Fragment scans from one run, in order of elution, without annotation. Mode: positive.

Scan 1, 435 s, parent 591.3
267.2 35
273.2 80
285.2 76
362.3 51
371.3 100
371.8 34
380.3 63
380.8 49
523.4 53
591.4 99

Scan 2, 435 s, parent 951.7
267.2 42
285.2 55
303.2 32
495.4 77
496.4 22
513.4 70
514.4 16
723.6 100
724.6 34
725.6 15

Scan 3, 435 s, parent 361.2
141.0 9
155.1 9
164.1 9
226.9 17
247.7 10
267.2 10
303.2 13
322.2 9
359.2 18
361.2 100

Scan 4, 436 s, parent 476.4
229.2 20
251.2 79
273.2 20
285.2 17
341.2 22
371.3 64
371.8 38
380.3 43
409.2 100
410.2 23

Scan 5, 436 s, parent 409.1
113.9 10
129.0 11
273.2 100
274.2 10
341.2 27
342.2 16
406.3 17
407.2 11
409.2 21
409.3 10

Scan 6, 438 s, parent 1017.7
273.2 100
273.3 11
274.2 20
523.4 33
535.4 14
719.3 11
767.5 33
768.5 22
773.6 25
1017.7 43

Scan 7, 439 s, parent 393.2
267.2 39
285.2 39
303.2 23
313.2 15
326.2 8
331.2 29
344.2 8
349.2 10
390.2 8
393.3 100

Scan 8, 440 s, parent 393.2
267.2 48
285.2 41
303.2 38
304.2 10
308.2 10
313.2 20
321.2 10
331.2 36
349.2 12
393.3 100

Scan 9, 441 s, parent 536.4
267.2 96
268.2 40
285.2 100
303.2 41
471.1 14
495.4 43
496.4 24
513.4 44
513.5 20
514.4 29

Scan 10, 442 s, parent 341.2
198.6 5
240.5 5
267.2 5
273.2 100
274.2 16
275.2 10
324.3 5
339.2 6
341.2 15
341.2 6

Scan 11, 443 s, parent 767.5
267.2 36
268.2 26
285.2 65
286.2 21
303.2 100
304.2 25
495.4 95
496.4 25
513.4 37
514.4 20

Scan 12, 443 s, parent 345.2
187.0 10
217.1 8
222.1 8
267.2 8
271.9 8
275.2 11
285.2 16
343.2 15
345.2 100
345.3 10

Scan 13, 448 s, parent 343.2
196.1 6
200.3 4
269.6 4
273.2 31
277.2 7
283.1 4
294.1 4
341.2 6
343.1 8
343.2 100

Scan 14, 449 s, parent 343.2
108.8 5
132.0 5
163.1 5
172.1 5
240.2 7
273.2 52
274.2 19
341.2 5
341.3 13
343.2 100

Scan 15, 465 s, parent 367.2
175.2 11
248.0 10
287.3 10
289.1 10
291.2 11
320.2 12
325.2 10
336.2 10
365.3 16
367.2 100

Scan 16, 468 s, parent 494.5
104.8 10
174.9 10
183.1 10
273.2 11
288.9 19
357.2 10
409.9 9
421.0 11
492.3 10
494.6 100

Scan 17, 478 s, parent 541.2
180.1 6
209.1 5
227.0 6
322.7 5
459.3 11
460.3 7
498.5 5
500.5 6
539.2 100
541.2 92

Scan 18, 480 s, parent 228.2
94.1 5
95.1 7
129.0 17
163.9 6
180.1 5
181.9 6
184.9 5
187.0 7
219.6 5
228.2 100

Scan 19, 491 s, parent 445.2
135.0 14
193.1 8
227.0 16
347.3 9
365.1 8
421.3 8
437.2 8
443.3 15
445.2 100
445.3 15

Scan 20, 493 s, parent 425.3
220.9 12
247.7 9
288.9 16
290.0 8
319.4 7
355.3 8
362.2 7
377.2 8
377.8 7
425.3 100

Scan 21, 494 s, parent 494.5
150.0 7
159.0 13
227.0 11
243.9 7
288.9 37
290.9 7
356.9 8
456.9 7
491.6 9
494.6 100

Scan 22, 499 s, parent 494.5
207.6 7
227.0 12
232.9 5
279.1 9
288.9 19
319.9 6
425.1 7
436.8 6
493.0 6
494.6 100

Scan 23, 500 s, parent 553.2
177.1 3
188.1 3
227.0 3
419.2 5
430.9 3
460.9 3
536.4 3
551.4 6
553.3 100
553.4 4

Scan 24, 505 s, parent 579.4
270.1 4
301.2 91
301.3 4
302.2 20
303.2 3
310.2 4
531.3 3
532.1 3
577.4 5
579.4 100

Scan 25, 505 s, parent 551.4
295.2 76
313.2 100
314.2 18
331.2 76
405.3 18
413.3 37
413.8 20
422.3 28
422.9 18
551.4 28

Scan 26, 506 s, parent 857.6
195.0 3
225.3 4
291.2 3
301.2 100
302.2 24
303.2 7
579.4 4
580.4 6
787.4 3
857.7 45

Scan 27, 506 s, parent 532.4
276.2 8
279.2 100
285.2 15
294.2 12
301.2 9
404.3 15
413.3 13
413.8 22
422.4 19
422.9 17

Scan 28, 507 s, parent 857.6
301.2 19
302.2 6
363.2 2
437.2 2
579.4 5
580.4 3
598.4 4
822.6 3
840.7 3
857.7 100

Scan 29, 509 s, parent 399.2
100.6 2
142.0 3
145.0 4
156.1 2
188.0 2
301.2 11
302.2 6
316.2 2
354.2 3
399.2 100

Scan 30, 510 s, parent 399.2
142.0 2
145.0 2
156.1 1
214.7 1
263.1 2
295.2 1
301.2 6
302.2 1
315.2 2
399.2 100

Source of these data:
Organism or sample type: Cyanobacteria
Instrument: maXis
Preparation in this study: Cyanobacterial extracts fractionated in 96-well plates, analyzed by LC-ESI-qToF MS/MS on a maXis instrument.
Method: LC-ESI-qToF MS/MS, maXis
Dataset: Cyanobacteria
